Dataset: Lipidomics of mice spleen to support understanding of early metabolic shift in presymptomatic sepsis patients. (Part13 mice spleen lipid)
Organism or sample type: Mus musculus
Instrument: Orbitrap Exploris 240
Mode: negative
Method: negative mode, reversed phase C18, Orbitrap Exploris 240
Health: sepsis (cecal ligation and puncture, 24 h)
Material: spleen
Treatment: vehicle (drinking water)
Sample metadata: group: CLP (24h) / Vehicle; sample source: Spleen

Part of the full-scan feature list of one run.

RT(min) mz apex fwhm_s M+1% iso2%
14.37 1422.177 1.1e6 7 95 86
14.37 781.507 6.9e5 5 54 40
14.37 771.479 6.3e5 5 58 74
14.37 1330.210 3.6e5 3 81 59
14.37 1413.149 3.2e5 11 136 -
14.37 1268.231 3.0e5 9 - -
14.37 1353.316 2.3e5 4 - -
14.37 1484.142 2.2e5 16 - -
14.37 762.578 2.1e5 3 60 -
14.37 914.688 2.0e5 5 66 -
14.37 718.617 1.7e5 3 - -
14.37 1481.145 1.6e5 18 - -
14.38 705.597 8.6e5 4 43 10
14.38 1345.160 6.0e5 11 86 71
14.38 791.536 5.9e5 4 42 15
14.38 806.595 3.6e5 5 68 -
14.38 646.612 2.5e5 3 39 -
14.38 1384.275 2.0e5 3 113 -
14.38 1454.257 2.0e5 5 76 50
14.38 1436.213 1.9e5 14 80 77
14.38 1355.287 1.8e5 10 - -
14.38 859.523 1.8e5 4 - -
14.38 219.845 1.6e5 10 - -
14.39 1421.175 6.8e5 7 - -
14.39 1371.163 5.3e5 12 89 61
14.39 734.591 4.1e5 3 47 -
14.39 221.025 2.1e5 42 - -
14.39 1280.280 1.6e5 5 125 101
14.41 846.659 1.1e6 5 51 43
14.41 924.674 1.0e6 4 57 19
14.41 656.575 9.0e5 4 47 39
14.41 873.677 4.3e5 4 62 -
14.41 992.661 3.2e5 4 60 -
14.41 1358.280 2.0e5 9 59 -
14.41 1445.075 1.7e5 5 - -
14.42 1343.161 3.6e5 8 - -
14.42 1314.199 2.1e5 16 - -
14.43 1484.235 6.4e5 7 - -
14.43 1225.226 4.5e5 3 74 70
14.43 1301.244 4.1e5 5 118 -
14.43 1223.226 2.0e5 5 107 -
14.44 1480.201 4.9e5 7 58 -
14.44 876.146 3.6e5 5 82 -
14.44 745.138 2.5e5 9 - -
14.44 1497.266 2.3e5 5 71 -
14.44 746.138 2.1e5 5 - -
14.44 1269.231 1.6e5 9 - -
14.45 965.194 9.5e5 5 - -
14.45 1367.151 7.1e5 5 111 -
14.45 1457.203 6.2e5 10 - -
14.45 1026.254 3.8e5 3 87 42
14.45 875.145 3.2e5 5 - -
14.45 203.074 3.1e5 5 - -
14.45 1408.322 3.0e5 3 125 -
14.45 877.215 2.9e5 3 76 71
14.45 201.071 2.9e5 4 - -
14.45 1494.262 2.6e5 5 128 -
14.45 1442.189 2.5e5 5 - -
14.45 1443.239 2.2e5 7 - -
14.45 803.197 2.1e5 4 69 -
14.45 508.876 2.1e5 5 - -
14.45 1194.232 2.0e5 5 - -
14.45 520.910 1.7e5 4 - -
14.45 1083.150 1.7e5 5 75 -
14.46 240.059 1.5e6 3 10 -
14.46 241.056 1.3e6 3 - -
14.46 1463.332 1.3e6 4 - -
14.46 387.097 1.3e6 4 28 22
14.46 1233.257 1.2e6 5 108 -
14.46 966.195 1.1e6 5 91 41
14.46 1458.204 9.4e5 10 90 85
14.46 1422.343 9.3e5 4 100 90
14.46 1099.273 8.6e5 4 106 104
14.46 203.087 8.1e5 4 - -
14.46 298.047 6.1e5 3 - -
14.46 1421.346 6.1e5 4 - -
14.46 1173.289 5.1e5 3 115 110
14.46 1396.574 5.1e5 3 108 -
14.46 1396.122 4.5e5 3 - -
14.46 1395.572 3.4e5 3 - -
14.46 440.888 3.0e5 7 - -
14.46 1025.252 2.8e5 4 - -
14.46 299.044 2.8e5 3 - -
14.46 1264.140 2.7e5 5 94 76
14.46 1490.227 2.4e5 7 69 -
14.46 609.558 1.8e5 8 - -
14.46 588.897 1.7e5 5 - -
14.46 227.493 1.7e5 3 - -
14.46 349.093 1.7e5 3 - -
14.47 1341.264 6.0e5 6 53 40
14.47 446.905 3.4e5 6 - -
14.47 1430.330 2.4e5 3 74 -
14.47 514.893 2.3e5 53 - -
14.47 582.880 2.2e5 8 - -
14.48 1474.208 6.2e5 7 136 -
14.49 1486.232 1.1e6 7 78 68
14.49 1485.235 7.1e5 7 - -
14.49 1482.199 2.0e5 6 - -
14.55 1285.194 9.4e5 10 76 64
14.55 1361.208 8.0e5 11 115 -
